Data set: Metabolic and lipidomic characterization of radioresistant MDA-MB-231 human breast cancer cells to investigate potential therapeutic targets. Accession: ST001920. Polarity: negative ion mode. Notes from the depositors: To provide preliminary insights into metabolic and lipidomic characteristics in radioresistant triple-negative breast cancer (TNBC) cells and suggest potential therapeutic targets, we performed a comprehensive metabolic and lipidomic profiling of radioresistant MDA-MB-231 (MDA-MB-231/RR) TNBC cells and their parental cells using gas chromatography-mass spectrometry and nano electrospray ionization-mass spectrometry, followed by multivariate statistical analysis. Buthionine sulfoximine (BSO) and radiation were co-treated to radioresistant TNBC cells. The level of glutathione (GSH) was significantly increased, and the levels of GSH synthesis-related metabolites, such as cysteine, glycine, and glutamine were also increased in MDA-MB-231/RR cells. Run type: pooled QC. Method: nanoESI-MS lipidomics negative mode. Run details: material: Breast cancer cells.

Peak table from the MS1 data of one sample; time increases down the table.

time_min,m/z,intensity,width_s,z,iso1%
1.17,590.2,4.2e3,5,-,-
1.17,818.2,3.7e3,3,-,-
1.17,1064.8,2.9e3,12,-,-
1.17,591.6,2.6e3,3,-,-
1.17,778.5,2.3e3,10,-,-
1.17,864.3,2.3e3,2,-,-
1.17,641.3,2.2e3,3,-,-
1.17,511.0,4.7e3,7,-,-
1.17,580.3,3.6e3,3,-,-
1.17,831.5,2.8e3,11,-,-
1.17,1037.4,2.7e3,16,-,-
1.17,766.6,2.4e3,2,-,-
1.17,648.1,2.4e3,4,-,-
1.17,634.2,2.3e3,3,-,-
1.17,590.7,2.3e3,1,-,-
1.18,747.5,5.8e3,4,-,-
1.18,761.7,4.3e3,3,1,39
1.18,1067.2,3.0e3,21,-,-
1.18,1067.5,2.7e3,1,-,-
1.18,1041.5,2.3e3,9,-,-
1.18,1060.3,2.2e3,3,1,92
1.18,1043.6,2.2e3,2,-,-
1.18,750.5,3.0e3,7,-,-
1.18,624.2,2.9e3,5,-,-
1.18,567.8,3.5e3,1,-,-
1.18,746.5,2.7e3,4,-,-
1.18,581.3,2.6e3,4,-,-
1.18,837.6,2.6e3,8,-,-
1.18,783.3,2.4e3,3,-,-
1.18,582.3,5.2e3,6,-,-
1.18,833.6,3.0e3,9,-,-
1.18,862.6,2.8e3,5,-,-
1.18,776.6,2.8e3,6,-,-
1.18,1015.4,2.8e3,4,-,-
1.18,889.6,2.4e3,4,-,-
1.18,534.0,3.2e3,4,-,-
1.18,775.5,2.7e3,6,-,-
1.19,789.1,5.3e3,3,-,-
1.19,747.7,5.0e3,2,-,-
1.19,596.6,4.7e3,1,-,-
1.19,861.6,4.1e3,7,1,62
1.19,784.0,3.9e3,9,-,-
1.19,1067.9,2.6e3,7,-,-
1.19,844.4,2.4e3,8,-,-
1.19,863.6,4.9e3,4,-,-
1.19,748.6,4.7e3,4,-,-
1.19,592.0,4.6e3,6,-,-
1.19,615.6,4.3e3,2,-,-
1.19,632.6,3.2e3,15,-,-
1.19,509.9,2.4e3,4,-,-
1.19,538.3,5.1e3,3,-,-
1.19,557.1,4.1e3,2,-,-
1.19,597.4,3.2e3,12,1,61
1.19,640.1,2.8e3,10,-,-
1.19,605.9,2.6e3,6,-,-
1.19,718.6,5.3e3,3,-,-
1.19,568.5,4.1e3,2,1,27
1.19,762.2,3.0e3,13,1,58
1.19,816.3,2.3e3,3,1,67
1.19,773.7,2.2e3,7,-,-
1.20,609.3,5.1e3,5,-,-
1.20,511.1,4.9e3,9,-,-
1.20,857.5,2.5e3,5,-,-
1.20,611.8,5.3e3,19,-,-
1.20,1039.6,2.7e3,11,-,-
1.20,558.5,4.4e3,1,-,-
1.20,615.5,3.5e3,2,-,-
1.20,809.4,3.0e3,1,-,-
1.20,864.6,3.0e3,2,-,-
1.20,533.0,2.6e3,7,-,-
1.20,864.9,2.5e3,1,-,-
1.20,889.6,2.4e3,7,-,-
1.20,507.1,2.2e3,23,-,-
1.20,719.6,3.5e3,3,-,-
1.20,626.0,2.6e3,4,-,-
1.20,750.5,2.5e3,6,-,-
1.20,508.8,4.1e3,3,-,-
1.20,569.2,2.9e3,7,-,-
1.20,540.1,2.7e3,3,-,-
1.20,750.7,2.6e3,2,-,-
1.20,1063.8,2.5e3,7,-,-
1.20,1012.5,2.3e3,5,-,-
1.20,721.5,2.3e3,7,-,-
1.21,595.1,4.8e3,2,-,-
1.21,567.9,4.2e3,1,-,-
1.21,614.0,4.0e3,9,-,-
1.21,774.6,3.0e3,9,-,-
1.21,599.5,2.5e3,3,-,-
1.21,789.4,5.3e3,7,-,-
1.21,758.0,5.0e3,13,-,-
1.21,587.8,4.8e3,10,-,-
1.21,552.1,3.4e3,10,-,-
1.21,577.5,3.0e3,1,-,-
1.21,812.3,2.5e3,8,-,-
1.21,861.9,2.3e3,1,-,-
1.21,581.1,2.3e3,1,-,-
1.21,579.0,3.5e3,7,-,-
1.21,722.5,2.5e3,6,-,-
1.21,635.1,2.2e3,16,-,-
1.21,559.2,5.6e3,2,-,-
1.21,509.1,4.7e3,9,-,-
1.21,600.1,3.3e3,13,-,-
1.21,1088.6,2.4e3,13,-,-
1.21,764.5,2.4e3,14,-,-
1.21,818.4,4.8e3,3,-,-
1.21,606.9,4.7e3,13,-,-
1.21,886.7,4.7e3,2,-,-
1.21,593.4,3.4e3,6,-,-
1.21,588.7,3.2e3,2,-,-
1.21,791.4,3.0e3,14,-,-
1.21,1084.9,2.9e3,6,-,-
1.21,626.2,2.8e3,7,-,-
1.21,844.4,2.7e3,7,1,72
1.21,591.3,2.6e3,1,-,-
1.21,508.2,2.6e3,11,-,-
1.21,622.2,2.3e3,8,-,-
1.21,843.4,2.2e3,1,-,-
1.22,596.2,5.9e3,4,-,-
1.22,808.5,5.4e3,14,-,-
1.22,597.2,4.4e3,4,-,-
1.22,550.9,3.3e3,6,-,-
1.22,1090.5,3.0e3,1,-,-
1.22,618.3,2.7e3,2,-,-
1.22,716.5,2.2e3,8,-,-
1.22,790.6,3.4e3,2,-,-
1.22,807.4,5.1e3,10,-,-
1.22,510.4,2.7e3,3,-,-
1.22,551.4,2.5e3,7,-,-
1.22,634.9,2.5e3,7,-,-
1.22,1087.2,2.4e3,2,-,-
1.22,641.0,2.3e3,4,-,-
1.22,534.0,3.3e3,4,-,-
1.22,631.1,3.2e3,6,-,-
1.22,1042.3,3.0e3,4,-,-
1.22,869.6,2.4e3,3,-,-
1.23,614.9,3.2e3,3,-,-
1.23,883.5,3.2e3,8,1,75
1.23,557.5,3.0e3,3,-,-
1.23,581.1,2.9e3,5,-,-
1.23,578.0,5.0e3,7,-,-
1.23,775.6,2.9e3,6,-,-
1.23,640.3,2.6e3,4,-,-
1.23,1038.6,2.6e3,10,-,-
1.23,816.4,2.4e3,7,1,59
1.23,616.4,4.1e3,2,-,-
1.23,550.0,3.8e3,5,-,-
1.23,1040.4,3.6e3,6,-,-
1.23,766.5,3.5e3,5,1,46
1.23,617.1,3.3e3,8,-,-
1.23,589.1,3.1e3,4,-,-
1.23,1069.0,2.6e3,13,-,-
1.23,591.5,2.4e3,2,-,-
1.23,637.1,2.4e3,4,-,-
1.23,759.2,4.0e3,2,-,-
1.23,558.5,3.9e3,2,-,-
1.23,1062.1,2.2e3,5,-,-
1.23,886.6,5.3e3,3,-,-
1.23,805.5,3.4e3,12,-,-
1.23,883.6,2.8e3,9,1,85
1.23,746.5,2.4e3,7,-,-
1.23,864.5,2.3e3,3,-,-
1.24,616.1,5.8e3,11,-,-
1.24,790.4,5.2e3,13,1,44
1.24,820.4,2.3e3,9,-,-
1.24,806.1,3.8e3,4,-,-
1.24,838.3,2.3e3,8,-,-
1.24,773.6,2.2e3,9,-,-
1.24,835.5,4.7e3,7,1,76
1.24,1066.4,3.5e3,9,1,71
1.24,1069.1,2.7e3,7,-,-
1.24,634.0,2.5e3,4,-,-
1.24,648.3,2.2e3,5,-,-
1.24,748.5,4.7e3,4,-,-
1.24,607.6,3.1e3,4,-,-
1.24,628.2,2.7e3,4,-,-
1.24,1042.6,2.7e3,7,-,-
1.24,578.0,5.5e3,10,1,57
1.24,787.6,5.1e3,1,-,-
1.24,748.6,4.6e3,4,-,-
1.24,557.2,4.1e3,6,-,-
1.24,810.2,3.8e3,18,-,-
1.24,862.5,2.4e3,4,-,-
1.24,484.2,2.3e3,15,-,-
1.25,538.5,4.4e3,6,-,-
1.25,590.1,4.1e3,10,-,-
1.25,552.4,3.2e3,2,-,-
1.25,789.9,3.0e3,1,-,-
1.25,597.9,2.8e3,7,-,-
1.25,631.9,2.7e3,5,-,-
1.25,615.4,2.6e3,1,-,-
1.25,622.2,2.2e3,3,-,-
1.25,596.4,5.4e3,2,-,-
1.25,568.3,4.9e3,1,-,-
1.25,758.4,4.3e3,10,-,-
1.25,836.4,4.0e3,8,-,-
1.25,835.9,3.3e3,1,-,-
1.25,597.9,3.0e3,5,-,-
1.25,591.0,3.0e3,8,-,-
1.25,805.9,2.9e3,2,-,-
1.25,640.0,2.8e3,5,-,-
1.25,642.1,2.5e3,8,-,-
1.25,512.0,2.4e3,8,-,-
1.25,831.0,2.2e3,7,-,-
1.25,539.0,5.6e3,16,-,-
1.25,718.5,5.0e3,5,-,-
1.25,1041.9,2.4e3,4,-,-
1.25,623.4,2.2e3,3,-,-
1.25,566.6,5.4e3,3,-,-
1.25,863.6,5.0e3,5,-,-
1.25,580.9,4.0e3,10,-,-
1.25,888.6,3.9e3,3,1,50
1.25,834.3,3.3e3,8,-,-
1.25,534.1,3.1e3,6,-,-
1.25,533.0,3.0e3,6,-,-
1.25,1042.8,2.6e3,2,-,-
1.25,1060.2,2.2e3,10,-,-
1.26,608.0,5.2e3,10,-,-
1.26,567.0,4.6e3,11,-,-
1.26,615.4,3.8e3,5,-,-
1.26,624.1,2.3e3,4,-,-
1.26,837.6,2.2e3,1,-,-
1.26,595.6,4.0e3,3,-,-
1.26,1040.8,3.7e3,12,-,-
1.26,618.2,3.4e3,4,-,-
1.26,606.0,2.5e3,3,-,-
1.26,816.6,2.4e3,4,-,-
1.26,814.4,2.2e3,10,-,-
1.26,1064.1,2.2e3,9,-,-
1.26,598.8,2.7e3,14,-,-
1.26,551.6,2.7e3,4,-,-
1.26,811.5,2.3e3,12,-,-
1.26,583.4,4.7e3,2,-,-
1.26,587.9,4.6e3,12,-,-
1.26,819.4,3.8e3,9,-,-
1.26,589.0,3.7e3,8,-,-
1.26,614.3,3.6e3,9,-,-
1.26,836.7,2.7e3,1,-,-
1.26,721.6,2.5e3,2,-,-
1.26,642.1,2.3e3,3,-,-
1.26,887.6,5.9e3,6,-,-
1.26,576.1,3.5e3,8,-,-
1.26,579.0,2.9e3,5,-,-
1.26,1065.2,2.9e3,2,-,-
1.26,749.6,2.7e3,6,-,-
1.26,1059.5,2.2e3,4,-,-
1.27,558.5,5.2e3,2,-,-
1.27,809.7,3.6e3,5,-,-
1.27,1040.9,3.3e3,1,-,-
1.27,605.0,2.5e3,4,-,-
1.27,1055.6,2.3e3,1,-,-
1.27,818.3,4.5e3,5,-,-
1.27,560.0,4.0e3,12,-,-
1.27,552.2,3.2e3,8,-,-
1.27,606.3,3.2e3,4,-,-
1.27,616.7,3.1e3,4,-,-
1.27,776.5,2.9e3,5,-,-
1.27,510.3,2.9e3,12,-,-
1.27,804.4,2.7e3,8,-,-
1.27,1062.3,2.6e3,15,-,-
1.27,833.3,2.5e3,1,-,-
1.27,509.8,2.5e3,5,-,-
1.27,744.6,2.4e3,5,-,-
1.27,625.9,2.3e3,12,-,-
1.27,807.1,4.8e3,7,-,-
1.27,774.4,3.0e3,7,-,-
1.27,630.3,3.0e3,1,-,-
1.27,1041.5,2.9e3,6,-,-
1.27,577.1,2.8e3,8,-,-
1.27,832.1,2.7e3,19,-,-
1.27,624.4,2.3e3,1,-,-
1.27,862.6,2.3e3,3,-,-
1.27,592.1,5.1e3,6,-,-
1.27,888.6,4.2e3,8,-,-
1.27,722.5,3.1e3,5,-,-
1.27,1070.6,2.2e3,7,-,-
1.27,886.6,5.9e3,4,-,-
1.27,835.6,4.8e3,4,-,-
1.27,784.3,4.0e3,5,-,-
1.27,587.5,3.9e3,3,-,-
1.27,833.4,3.0e3,6,-,-
1.27,749.6,2.7e3,6,-,-
1.27,804.4,2.5e3,6,-,-
1.27,628.3,2.3e3,4,-,-
1.28,578.2,4.9e3,4,-,-
1.28,550.4,3.2e3,3,-,-
1.28,639.8,3.1e3,8,-,-
1.28,590.4,3.0e3,1,-,-
1.28,569.2,2.7e3,9,-,-
1.28,511.4,3.1e3,2,-,-
1.28,1088.2,2.6e3,7,1,65
1.28,1062.1,2.5e3,12,-,-
1.28,747.7,5.9e3,2,-,-
1.28,556.9,4.0e3,3,-,-
1.28,746.5,3.3e3,4,-,-
1.28,831.6,3.1e3,9,-,-
1.28,1038.9,2.8e3,17,-,-
1.28,773.6,2.4e3,8,-,-
1.28,1069.5,2.3e3,10,-,-
1.28,617.9,3.5e3,10,-,-
1.28,614.9,3.0e3,9,-,-
1.29,539.3,4.1e3,1,-,-
1.29,617.0,3.5e3,7,-,-
1.29,634.3,3.3e3,3,-,-
1.29,599.9,3.3e3,7,-,-
1.29,864.6,3.2e3,4,-,-
1.29,816.4,2.5e3,4,-,-
1.29,884.9,2.5e3,2,-,-
1.29,639.1,2.2e3,10,-,-
1.29,718.6,4.7e3,3,-,-
1.29,784.4,3.6e3,4,-,-
1.29,834.6,3.2e3,5,-,-
1.29,551.3,3.1e3,2,-,-
1.29,776.6,2.7e3,5,-,-
1.29,629.9,2.3e3,3,-,-
1.29,632.1,3.4e3,7,1,62
1.29,783.6,3.2e3,2,-,-
1.29,1068.6,2.6e3,3,-,-
1.29,1012.4,2.5e3,7,-,-
1.29,618.9,2.3e3,13,-,-
1.29,534.4,5.3e3,4,-,-
1.29,613.1,4.7e3,8,-,-
1.29,888.6,4.1e3,3,-,-
1.29,540.1,3.3e3,6,-,-
1.29,606.4,3.2e3,3,-,-
1.29,560.0,4.4e3,2,-,-
1.29,789.0,4.0e3,1,-,-
1.29,810.5,3.7e3,10,-,-
1.29,836.7,3.2e3,2,-,-
1.29,577.0,3.1e3,6,-,-
1.29,833.5,3.0e3,1,-,-
1.29,569.4,2.8e3,3,-,-
1.29,721.6,2.8e3,5,-,-
1.29,634.0,2.8e3,9,1,64
1.29,757.4,2.5e3,7,-,-
1.29,605.9,2.3e3,3,-,-
1.30,640.0,2.8e3,5,-,-
1.30,1041.3,2.5e3,2,1,93
1.30,1041.4,2.4e3,7,1,99
1.30,1038.9,2.3e3,8,-,-
1.30,582.4,5.4e3,14,-,-
1.30,809.6,3.9e3,8,1,66
1.30,719.5,3.4e3,7,-,-
1.30,593.2,3.2e3,5,-,-
1.30,1068.2,3.2e3,15,-,-
1.30,591.0,2.9e3,2,-,-
1.30,626.2,2.8e3,11,-,-
1.30,557.7,2.8e3,4,-,-
1.30,808.1,5.7e3,10,-,-
1.30,775.5,2.7e3,3,-,-
1.30,835.0,2.6e3,4,-,-
1.30,641.7,2.3e3,3,-,-
1.30,567.5,3.6e3,2,-,-
1.30,886.9,2.9e3,1,-,-
1.30,749.7,2.5e3,1,-,-
1.30,610.9,5.9e3,5,-,-
1.30,509.1,4.9e3,9,-,-
1.30,776.5,2.6e3,3,-,-
1.30,552.5,2.5e3,2,-,-
1.30,532.9,2.4e3,5,-,-
1.30,569.5,2.3e3,1,-,-
1.30,1030.3,2.3e3,3,-,-
1.30,1085.8,2.3e3,1,-,-
1.31,593.5,4.4e3,3,-,-
1.31,861.5,3.6e3,7,-,-
1.31,722.5,3.0e3,7,-,-
1.31,790.7,2.7e3,1,-,-
1.31,511.1,4.5e3,6,-,-
1.31,750.7,3.0e3,1,-,-
1.31,1066.9,2.8e3,1,-,-
1.31,533.3,2.7e3,4,-,-
1.31,812.4,2.2e3,5,-,-
1.31,819.5,4.3e3,5,1,54
1.31,718.5,4.3e3,3,-,-
1.31,759.1,4.0e3,5,-,-
1.31,611.6,3.3e3,4,-,-
1.31,806.5,3.3e3,10,-,-
1.31,508.7,3.1e3,2,-,-
1.31,864.5,2.9e3,6,-,-
1.31,549.4,2.4e3,3,-,-
1.31,1044.6,2.2e3,5,-,-
1.31,611.2,5.4e3,11,-,-
1.31,595.6,4.5e3,2,-,-
1.31,613.7,4.0e3,13,-,-
1.31,836.8,2.9e3,2,-,-
1.31,624.0,2.7e3,7,-,-
1.31,547.7,2.4e3,1,-,-
1.31,766.5,2.2e3,3,-,-
1.32,748.0,3.8e3,0,-,-
1.32,1040.4,3.2e3,8,-,-
1.32,762.4,3.2e3,8,-,-
1.32,831.7,2.9e3,15,-,-
1.32,598.0,2.9e3,7,-,-
1.32,633.7,2.6e3,2,-,-
1.32,1065.8,2.5e3,3,-,-
1.32,599.5,2.3e3,1,-,-
1.32,816.4,2.3e3,6,1,83
1.32,1061.3,2.2e3,3,-,-
1.32,607.1,4.9e3,11,-,-
1.32,533.9,3.3e3,4,-,-
1.32,774.5,2.6e3,5,-,-
